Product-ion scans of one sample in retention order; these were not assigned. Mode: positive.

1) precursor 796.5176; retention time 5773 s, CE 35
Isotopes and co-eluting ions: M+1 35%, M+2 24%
above 50% of base peak: [778.5854,738.6614,737.7951]
10-50%: [779.6979,777.6731,768.1641,752.2401,750.2789,739.5776,725.3922,721.3254,708.7123,693.1586,679.6456,667.7843,662.5568,639.3677,623.6512,614.5750,613.7081,601.5895,600.6704,547.3172,535.5140,519.2886,515.4894,500.0239,491.3060]

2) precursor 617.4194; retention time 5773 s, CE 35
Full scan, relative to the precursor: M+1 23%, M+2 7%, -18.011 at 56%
above 50% of base peak: [599.5085]
10-50%: [598.6102,581.4443,559.6115]
below 10%: [543.3120,430.8913,391.3866,379.3043,377.2495,365.4232,364.4434,355.2704,347.3933,345.3240,327.2925,303.2366,300.2261,299.2134,233.1787,225.1821,221.1096,181.1913]

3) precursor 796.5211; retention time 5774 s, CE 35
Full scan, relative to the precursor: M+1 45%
above 50% of base peak: [737.6185]
10-50%: [778.6326,777.0632,764.4863,752.1813,750.3237,739.6898,738.8093,729.5137,717.6888,634.3049,631.6756,607.3008,499.1808,493.4575,491.4401,329.0410]
below 10%: [768.6076,753.8839,752.8711,690.3423,669.5384,614.2733,593.7645,538.5308,530.3005,394.1611,271.1989]

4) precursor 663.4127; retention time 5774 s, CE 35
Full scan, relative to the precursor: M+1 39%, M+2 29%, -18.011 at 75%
above 50% of base peak: [607.3621]
10-50%: [645.5037,644.6102,626.8286,617.6706,605.5693,603.1536,551.2220]
below 10%: [646.3533,627.6381,614.1151,565.5141,545.6982,543.5215,529.5771,517.5711,511.4188,505.6689,491.5460,473.4498,363.1763,342.2145]

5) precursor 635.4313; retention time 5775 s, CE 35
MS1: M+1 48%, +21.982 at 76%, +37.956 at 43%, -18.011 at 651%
above 50% of base peak: [617.4708,616.4631]
10-50%: [618.3202,603.4073,599.5970,589.4346,577.4867]
below 10%: [598.5554,590.6834,576.4695,573.6042,547.6522,545.1780,531.4717,494.4958,470.7547,449.7183,445.4075,409.2827,391.4124,385.2064,335.3351,322.7334,319.2316,301.1891,287.2806,283.1688,233.0474]

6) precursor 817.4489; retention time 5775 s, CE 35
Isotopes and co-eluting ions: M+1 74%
above 50% of base peak: [799.5615,798.5225,731.2950]
10-50%: [800.6609,773.7212,757.4494,747.5838,728.5372,705.3248,692.7281,691.7640,654.9507,599.4526,567.3891,565.6003,559.4553,543.1923,539.4734,538.0342,523.5390,522.6891,521.7178,520.5540,519.3772,507.3049,493.5198,492.4782,491.3727]

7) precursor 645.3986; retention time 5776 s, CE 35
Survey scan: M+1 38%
above 50% of base peak: [627.5307,459.2345]
10-50%: [626.5272,609.4919,599.3223,585.3033,461.4170,460.2385,443.2460,425.3934,369.3733,351.4073]
below 10%: [612.5223,591.4730,571.3793,501.3785,445.4743,441.2509,415.0832,387.4081,353.2706,349.1687,341.4161,333.3026,329.3260,323.2505,309.3796,239.2266]

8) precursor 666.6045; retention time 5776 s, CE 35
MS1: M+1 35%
above 50% of base peak: [648.5118,522.4581,386.3409]
10-50%: [649.3334,638.6570,610.6223,609.2952,607.4326,521.4444,499.1065,492.6951,438.3052,385.2680,367.2480]
below 10%: [635.5541,606.3373,596.8812,583.7361,576.4350,554.4853,508.3595,497.4799,496.6680,490.4333,481.5441,445.4185,440.1506,394.4227]

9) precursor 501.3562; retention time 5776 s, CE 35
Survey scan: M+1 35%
above 50% of base peak: [483.5137,409.4261]
10-50%: [482.9009,473.2763,427.4273,403.4278,391.3200,351.2781,311.2053]
below 10%: [465.5496,447.3491,443.3603,433.1537,389.4796,385.2746,375.3704,371.4240,355.2865,353.3252,335.1132,319.1494,317.2953,315.3222,297.2930,293.2172,283.2164,251.2698,225.2363]

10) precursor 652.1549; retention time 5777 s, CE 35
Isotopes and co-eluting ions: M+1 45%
above 50% of base peak: [519.1594,271.0771]
10-50%: [520.2316,272.0679]
below 10%: [633.3881,565.1522,433.1904]

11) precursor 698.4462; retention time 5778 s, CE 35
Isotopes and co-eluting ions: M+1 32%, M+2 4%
above 50% of base peak: [680.5096,638.5493,629.4664]
10-50%: [681.5901,679.3324,669.8135,666.2450,662.4812,660.2526,654.5226,651.6772,645.6265,641.8171,640.6476,623.9691,621.4667,557.3751,547.6734,536.5822,524.4523,499.1960,472.4758,399.4824,391.2565,368.8345,331.3358,293.1863,255.7751]

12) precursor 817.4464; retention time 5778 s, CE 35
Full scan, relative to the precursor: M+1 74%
above 50% of base peak: [799.5533,798.6258]
10-50%: [731.4006,730.6464,682.3094,655.4070,567.4074,565.5546,539.3647,538.2767,537.5306,523.1510,520.1957,519.2929,509.4404,507.1470,492.5433,491.5031,347.1754]
below 10%: [772.6799,771.4701,763.2950,729.6151,566.2949,549.8815,535.3304,494.4620,321.1237]

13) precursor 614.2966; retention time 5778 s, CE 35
above 50% of base peak: [595.4083]
10-50%: [597.3824,596.4342,568.5640,553.1828]
below 10%: [577.4833,569.4763,567.3212,552.4136,545.6268,540.6038,539.1893,525.5859,522.8012,510.7664,501.2088,489.4989,482.3212,455.3902,395.4715,390.3812,363.2985,357.0283,345.4022,313.3513,284.3207,283.0534,282.2092]

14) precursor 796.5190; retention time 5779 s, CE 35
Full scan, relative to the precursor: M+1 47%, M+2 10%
above 50% of base peak: [547.3382,491.3077,329.2312]
10-50%: [779.4443,770.7597,769.7968,738.6521,737.2811,621.6740]
below 10%: [753.5595,697.5970,665.4857,663.4527,635.3332,633.5703,631.4005,627.0491,625.4936,623.2233,610.5346,525.2855,519.4022,505.4504,498.3575,459.4550,455.3207,422.1315,354.1533]

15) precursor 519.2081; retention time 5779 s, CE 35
above 50% of base peak: [371.2637]
10-50%: [501.4572,500.3832,271.1559]
below 10%: [487.3318,372.3077]

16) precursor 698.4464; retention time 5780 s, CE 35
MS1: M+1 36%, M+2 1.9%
above 50% of base peak: [680.6098,679.5087]
10-50%: [669.7875,662.2753,651.8983,640.8609,638.5456,614.4611,610.7536,600.5432,596.9526,583.7465,555.3524,552.8969,551.8790,542.4825,539.8284,534.4052,513.1433,506.0057,501.7659,489.8680,475.4831,430.6831,385.2867,351.3851,331.3210,217.0558]

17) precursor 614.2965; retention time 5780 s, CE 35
above 50% of base peak: [596.5915,595.5232]
10-50%: [577.3376,569.5729,567.6025,555.2798,553.4283,357.2130]
below 10%: [597.4684,585.9111,570.7001,568.6464,541.4263,539.4549,524.8585,521.4095,511.4701,463.5068,428.8925,385.3507,369.3042,368.2570,358.2130,347.4303,313.3852,303.1572,301.1991,265.1665]

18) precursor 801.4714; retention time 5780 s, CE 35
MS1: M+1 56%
above 50% of base peak: [491.4203]
10-50%: [715.5987,551.3484,333.2024]
below 10%: [783.6188,703.4965,523.3885,465.3792]

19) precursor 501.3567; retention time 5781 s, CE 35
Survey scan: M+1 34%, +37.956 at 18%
above 50% of base peak: [483.4653,409.3327]
10-50%: [465.3743,445.4680,427.4254,391.4252]
below 10%: [455.2510,447.4300,443.4683,417.3372,403.4401,399.3523,389.4478,371.2446,353.3182,351.2028,335.3540,317.2311,311.1167,231.1147,197.2494,185.1415,171.0668]

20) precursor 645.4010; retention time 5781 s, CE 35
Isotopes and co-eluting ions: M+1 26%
above 50% of base peak: [627.4620,459.2383]
10-50%: [626.6782,609.4228,461.3574,460.2108,443.2750,387.3996,369.3795,351.3153,327.2279,241.2642]
below 10%: [628.4715,608.5674,601.6058,600.8810,599.3316,587.7397,585.4507,571.6183,553.5344,445.4026,425.2159,415.2968,367.3208,349.3083,341.3947,309.2375]

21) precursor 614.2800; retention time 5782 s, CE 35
above 50% of base peak: [595.4803]
10-50%: [596.5543,569.5104,567.6224,554.5222]
below 10%: [597.4637,581.0799,568.6965,553.4695,551.2933,521.3525,514.4333,509.3495,504.4924,487.7787,483.3844,464.8602,459.5365,445.3733,441.3077,425.2889,411.1203,368.1794,365.3381,341.3864,340.6957,221.1431,213.2424]

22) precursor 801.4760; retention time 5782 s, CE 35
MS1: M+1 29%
above 50% of base peak: [491.3417]
10-50%: [715.5541,551.4590,523.4468,333.2601]
below 10%: [783.6294,782.7731,713.4954,636.6999,465.3621]

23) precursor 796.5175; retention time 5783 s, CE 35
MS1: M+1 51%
above 50% of base peak: [779.6741,491.4705,329.2976]
10-50%: [778.7596,761.4788,738.5247,625.4661,547.3845,537.5794,519.4026,501.7256]
below 10%: [780.6282,769.7487,753.4379,751.3309,749.5402,726.6139,723.6216,722.5779,686.3239,684.5722,681.8350,653.4251,632.8187,627.2985,623.2327,413.5013,355.2821]

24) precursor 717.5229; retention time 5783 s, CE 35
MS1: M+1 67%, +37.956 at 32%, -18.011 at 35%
above 50% of base peak: [699.5301]
10-50%: [698.8117,681.7611,672.6291,671.5660,657.6245,655.5853,642.0098,634.5460,629.5247,605.5361,604.5676,590.2299,589.4446,583.5834,576.5614,545.3846,543.8547,519.5933,517.4876,498.8052,467.1506,425.2252,407.4769,403.3986,395.4058,337.4131,309.1367]

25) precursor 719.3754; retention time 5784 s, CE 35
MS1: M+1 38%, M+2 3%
above 50% of base peak: [701.6389,700.7332,441.2633]
10-50%: [682.6256,673.8030,661.5999,658.2192,605.3314,594.8472,584.5040,583.6160,544.7151,535.3865,519.4782,459.5212,405.0749]
below 10%: [669.0818,645.3896,588.7564,575.3200,557.6038,546.6860,539.5614,503.3021,492.5212,489.2153,480.2766,323.1854]

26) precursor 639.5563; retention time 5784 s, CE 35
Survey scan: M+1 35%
above 50% of base peak: [621.4481,389.4118]
10-50%: [622.5312,611.5151,581.6312,579.3600,407.0502,406.4229,387.3397,371.3338]
below 10%: [620.3150,610.7916,608.4180,603.5223,597.2333,580.3901,578.5364,565.5103,563.4081,553.3797,552.4177,388.7827,369.3184,287.3434,205.0577]

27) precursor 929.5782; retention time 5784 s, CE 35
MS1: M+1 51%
above 50% of base peak: [910.7588,884.5626]
10-50%: [911.7972,892.5502,885.6873,883.6286,882.6428,855.5818,853.9644,841.7872,833.1932,815.6083,786.7434,781.4846,757.6188,737.2627,701.3777,700.3543,660.4212,575.5346]
below 10%: [829.6357,817.5919,731.5565,679.3027,632.4086,615.3378,423.1923,367.3448]

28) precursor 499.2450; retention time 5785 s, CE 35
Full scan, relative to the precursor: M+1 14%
above 50% of base peak: [481.3806,480.4186]
10-50%: [471.3152,455.2870,453.2783,443.4758,440.4108,439.4407,438.2471,425.2846,407.4902,403.4674,385.1502,367.3888,349.2566,335.2189,309.0434,295.1424,223.2130,205.0883]
below 10%: [449.6971,435.3722,434.3394,400.3404,391.0998,313.2955,267.0970,253.1851]

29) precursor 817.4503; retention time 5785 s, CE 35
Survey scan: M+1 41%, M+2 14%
above 50% of base peak: [799.6094,731.5263,539.3677,507.4461]
10-50%: [800.6358,773.4426,746.8544,745.6516,732.4482,706.1086,705.3061,692.5666,689.2003,683.7822,674.6259,664.4267,656.7696,655.7330,568.4268,567.2662,551.4609,535.5091,523.3156,521.4465,519.3718,493.3753,349.2586,347.1546]

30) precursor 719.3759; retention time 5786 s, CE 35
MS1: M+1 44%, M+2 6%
above 50% of base peak: [700.6143,584.4388,441.3472]
10-50%: [701.6335,683.1718,659.7214,627.5714,619.7208,583.4279,557.6596,535.5087,519.4258]
below 10%: [691.5679,675.5861,624.1370,601.5355,592.6683,587.7642,567.6104,563.5107,549.5551,548.4828,536.8448,527.2427,469.2916,309.3683,285.0241,261.0418]

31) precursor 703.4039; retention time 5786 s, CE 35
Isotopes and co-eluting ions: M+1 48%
above 50% of base peak: [519.4471,425.2087]
10-50%: [520.5006,491.4077,426.2576]

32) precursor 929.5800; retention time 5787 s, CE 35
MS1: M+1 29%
above 50% of base peak: [884.6217]
10-50%: [911.6111,910.5778,885.5718,816.0999,798.3815,782.7978,781.6797,770.7100,633.3914]
below 10%: [864.8753,859.6930,822.7634,806.5295,774.7001,767.5727,765.0692,745.5502,698.7807,683.9927,679.5964,581.4241,571.2909,546.4149,539.1722,511.6205,461.3495,308.2245]

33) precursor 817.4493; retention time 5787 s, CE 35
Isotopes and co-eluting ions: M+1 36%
above 50% of base peak: [799.5954,732.4147,731.3610,507.3847]
10-50%: [800.5745,789.8242,774.5197,773.5309,772.1179,745.7298,727.6047,724.0866,568.3450,566.8496,565.2906,562.7258,552.1758,551.1730,540.4406,539.3087,535.6090,523.5442,519.3505,505.5415,481.4460,467.9814,437.3484,315.2919]

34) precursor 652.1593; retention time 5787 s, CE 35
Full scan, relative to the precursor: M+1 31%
above 50% of base peak: [519.1206,271.0857]
10-50%: [520.2566,272.1146]
below 10%: [633.4448,565.2078]

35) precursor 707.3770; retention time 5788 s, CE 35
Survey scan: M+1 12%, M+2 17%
above 50% of base peak: [689.5864]
10-50%: [688.5250,662.8114,661.5414,660.3235,657.4694,649.6489,647.5709,643.2156,594.3397,593.5545,580.6453,562.1702,522.3290,521.3482,516.9886,509.3258,507.5411,499.7672,495.5233,476.9484,455.2796,428.4153,427.3864,426.3789,347.2491,316.8983,287.2953]

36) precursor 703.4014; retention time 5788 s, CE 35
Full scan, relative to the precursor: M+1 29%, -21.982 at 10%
above 50% of base peak: [519.3989,425.2302]
10-50%: [520.4227,426.3517]
below 10%: [491.3555]

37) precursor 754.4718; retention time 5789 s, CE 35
above 50% of base peak: [736.7161,620.5147,580.7462]
10-50%: [737.8493,735.6924,726.2289,723.8068,709.7629,708.6802,696.7151,695.8697,694.7178,680.1537,659.0121,639.7015,635.4531,623.7645,593.8861,589.6271,587.4037,582.2485,548.4781,524.5574,433.2982,375.1521,359.6514,357.4418,227.1288]

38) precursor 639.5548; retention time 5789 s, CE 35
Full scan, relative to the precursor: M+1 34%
above 50% of base peak: [622.4374,621.4949,406.8271,389.2979]
10-50%: [623.4523,612.6298,611.5305,598.5637,581.5274,580.2986,407.9299,390.2881,387.1451,371.2843,369.2998]
below 10%: [609.2736,593.6454,583.5239,582.4597,553.3656,380.3602,379.7350,372.3919,362.3080,283.2310,249.1950,219.0946,205.1390]

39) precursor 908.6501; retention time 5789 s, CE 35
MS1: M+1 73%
above 50% of base peak: [891.5358,890.8853]
10-50%: [889.6279,850.0257,847.0450,773.5164,755.5860,745.6437,529.3756]
below 10%: [872.8176,872.0329,833.4296,829.4878,819.7326,803.3907,774.8093,687.1782,626.6632,625.8228,597.4194,596.4512,548.3619,484.8300,397.1022,389.1204,309.0127,301.0062,265.0074]

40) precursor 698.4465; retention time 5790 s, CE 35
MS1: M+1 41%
above 50% of base peak: [681.5428,587.5786,573.5026]
10-50%: [682.4064,680.5462,667.2693,654.8499,653.7316,639.6427,614.1315,601.1797,589.4945,575.3823,557.4534,549.1499,511.5209,501.2759,483.3174,480.8947,463.3443,433.8657,411.4000,407.4321,391.0482,389.4178,387.4000,349.3320,279.0471]

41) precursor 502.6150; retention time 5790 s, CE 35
above 50% of base peak: [484.4224,410.3878]
10-50%: [485.3406,446.3341,444.5410,428.5187,392.3983]
below 10%: [474.3581,471.1751,467.4214,466.5440,456.3397,448.5050,445.3791,438.5189,418.2083,391.3506,386.3389,359.3864,352.2132,351.3831,333.2309,317.2474,294.2481,265.2148,254.2430,223.9642,168.9500]

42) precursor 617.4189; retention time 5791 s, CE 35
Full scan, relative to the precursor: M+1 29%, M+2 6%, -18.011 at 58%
above 50% of base peak: [601.3915,600.4151]
10-50%: [583.6202,582.3956,560.5554,559.3970,558.4380,526.4666,432.4350,414.3297,364.3595,233.1266,221.1677]
below 10%: [575.6899,574.9876,484.4761,475.5560,461.4341,431.1866,389.3929,375.2962,365.3315,363.2573,360.3583,333.3809,287.2318,255.1962,253.0327]

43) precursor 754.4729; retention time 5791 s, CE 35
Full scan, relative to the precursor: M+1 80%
above 50% of base peak: [736.5071,735.5815]
10-50%: [738.4909,737.7371,697.0381,695.9329,695.0719,692.0513,669.7746,611.6160,604.4804,573.1838,556.4149,549.9099,548.3549,547.4619,538.9040,523.0249,515.3788,481.3617,425.2209,423.4297,359.0873]
below 10%: [726.7234,659.5829,654.2004,480.3347,475.7521]

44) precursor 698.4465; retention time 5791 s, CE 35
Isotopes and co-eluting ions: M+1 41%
above 50% of base peak: [682.5827,681.6362,587.3956,573.5834]
10-50%: [683.6803,664.6170,653.9478,642.5633,641.4402,631.4734,630.7747,629.5662,615.7123,613.4440,588.2849,572.8862,560.5190,554.9951,528.4097,516.8041,515.4691,489.2324,468.6881,399.4867,363.2123,347.3514,333.0747,331.2882]

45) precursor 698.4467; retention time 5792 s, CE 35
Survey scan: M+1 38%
above 50% of base peak: [681.2946,573.4992]
10-50%: [682.0846,680.4090,653.5252,645.5213,641.3750,639.4745,601.5074,595.7410,587.5485,569.4014,537.5953,529.5816,527.2811,519.4915,515.5320,514.5493,511.5034,501.1896,483.4553,405.1422,403.0912,381.3734,363.2675,348.9265,341.3890,212.2624]

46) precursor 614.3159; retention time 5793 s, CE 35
above 50% of base peak: [596.3704,595.3890]
10-50%: [597.3908,577.3576,568.9780,567.4792,565.4623,556.6086,555.4860,553.5883,543.0596,541.7351,539.5351,480.1917,465.4637,463.2186,415.2332,363.2768,357.1039,311.3088]
below 10%: [583.3661,564.4688,554.4288,540.4066,521.4331,372.3937,327.2213,277.1824]

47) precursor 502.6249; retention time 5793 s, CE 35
above 50% of base peak: [485.3965,484.4174]
10-50%: [428.5197,410.3311,392.1991]
below 10%: [467.4500,466.4528,458.8666,456.2287,453.3913,447.7559,446.3484,443.2780,430.3070,427.5193,425.4193,409.4506,390.3546,374.3221,369.3340,355.3216,352.3538,337.3456,335.0677,326.2872,261.2443,215.0716,196.8991]

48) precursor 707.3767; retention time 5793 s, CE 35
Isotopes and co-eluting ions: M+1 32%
above 50% of base peak: [649.5315]
10-50%: [689.5016,688.6959,679.9745,660.8903,650.5716,647.7730,606.9969,550.3453,522.3646,521.4785,509.1213,491.5908,427.2847,425.3970,379.4033]
below 10%: [690.5251,675.2554,671.3945,646.8594,633.5623,590.4172,560.2682,541.4532,493.4478,431.0439,426.5089,389.1885]

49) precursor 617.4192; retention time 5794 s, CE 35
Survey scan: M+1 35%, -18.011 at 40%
above 50% of base peak: [600.4623]
10-50%: [601.4699,583.6389,582.4921,573.4072,560.6441,559.6037,432.4168,431.2896,383.3661,365.2677,363.3580,362.3040,329.3251,271.1292,225.2192,221.1061,209.0916]
below 10%: [576.6087,574.9623,526.5210,490.4021,475.4011,457.4856,345.3548,233.0516,223.2463,181.1587]

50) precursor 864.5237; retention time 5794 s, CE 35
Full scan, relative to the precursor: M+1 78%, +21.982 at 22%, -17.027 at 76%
above 50% of base peak: [846.9514,845.5037]
10-50%: [847.8423,836.1994,832.5057,831.4156,817.5694,803.6656,802.7730,766.5860,765.5026,750.5993,748.5686,743.2520,733.5798,728.7827,693.5858,679.2119,649.6854,620.4158,567.4826,556.7043,552.4868,533.7135,524.5421,515.4196,300.9102]
below 10%: [425.4060]

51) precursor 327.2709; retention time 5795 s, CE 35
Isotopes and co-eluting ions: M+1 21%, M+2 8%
above 50% of base peak: [310.2578,309.2693]
below 10%: [292.2687,291.2862,282.2412,269.1871,250.2191,249.1926,228.1066,227.1458,214.1021,213.0920,131.0351,128.9786]

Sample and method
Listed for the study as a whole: Petroselinum crispum, blank sample
Mass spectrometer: LTQ-FT (Thermo Fisher Scientific)
This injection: tissue: shoot; organism: Petroselinum crispum; cultivar: Paramount; treatment: cultivation shelf grown
Title: LC-MS analysis of parsley
